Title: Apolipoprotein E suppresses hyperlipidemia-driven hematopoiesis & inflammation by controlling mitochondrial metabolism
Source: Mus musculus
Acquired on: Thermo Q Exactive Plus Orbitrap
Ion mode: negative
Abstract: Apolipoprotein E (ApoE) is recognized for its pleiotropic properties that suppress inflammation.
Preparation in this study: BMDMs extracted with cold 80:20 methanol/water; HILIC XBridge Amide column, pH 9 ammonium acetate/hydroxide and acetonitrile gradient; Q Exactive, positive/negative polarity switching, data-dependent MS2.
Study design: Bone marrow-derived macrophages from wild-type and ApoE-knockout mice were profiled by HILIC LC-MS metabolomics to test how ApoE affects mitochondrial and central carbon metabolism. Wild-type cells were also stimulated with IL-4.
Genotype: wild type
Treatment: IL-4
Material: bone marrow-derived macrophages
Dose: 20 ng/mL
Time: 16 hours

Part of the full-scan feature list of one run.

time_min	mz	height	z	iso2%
0.24	235.954	3.1e5	-	-
0.24	200.023	8.1e4	-	-
0.24	122.000	6.4e4	-	-
0.27	119.947	4.1e5	-	-
0.27	143.036	4.8e4	-	-
0.30	119.976	1.0e5	-	-
0.32	128.036	1.2e6	-	-
0.35	121.944	1.7e5	-	-
0.35	306.023	1.2e5	-	-
0.38	158.939	1.3e6	-	-
0.38	304.027	3.2e5	-	-
0.38	119.031	9.7e4	-	-
0.38	118.041	7.5e4	-	-
0.38	156.984	6.8e4	-	-
0.38	143.036	5.4e4	-	-
0.41	169.834	1.4e5	-	-
0.44	165.838	6.0e4	-	-
0.47	120.038	5.1e5	-	-
0.47	163.841	7.4e4	-	-
0.47	134.890	6.5e4	-	-
0.50	128.036	1.2e6	-	-
0.50	168.837	5.4e4	-	-
0.56	119.041	6.5e4	-	-
0.61	130.051	1.1e5	-	-
0.61	141.011	9.9e4	-	-
0.61	125.900	6.6e4	-	-
0.61	109.041	5.8e4	-	-
0.61	143.036	4.9e4	-	-
0.64	73.030	4.8e5	-	-
0.64	119.947	4.0e5	-	-
0.64	119.040	9.0e4	-	-
0.67	69.010	7.7e5	-	-
0.70	128.036	1.2e6	-	-
0.70	299.005	4.7e4	-	-
0.76	143.036	4.8e4	-	-
0.81	119.017	7.9e5	-	-
0.87	170.833	7.8e4	-	-
0.90	141.192	7.7e4	-	-
0.90	119.170	6.6e4	-	-
0.93	209.949	2.7e5	-	-
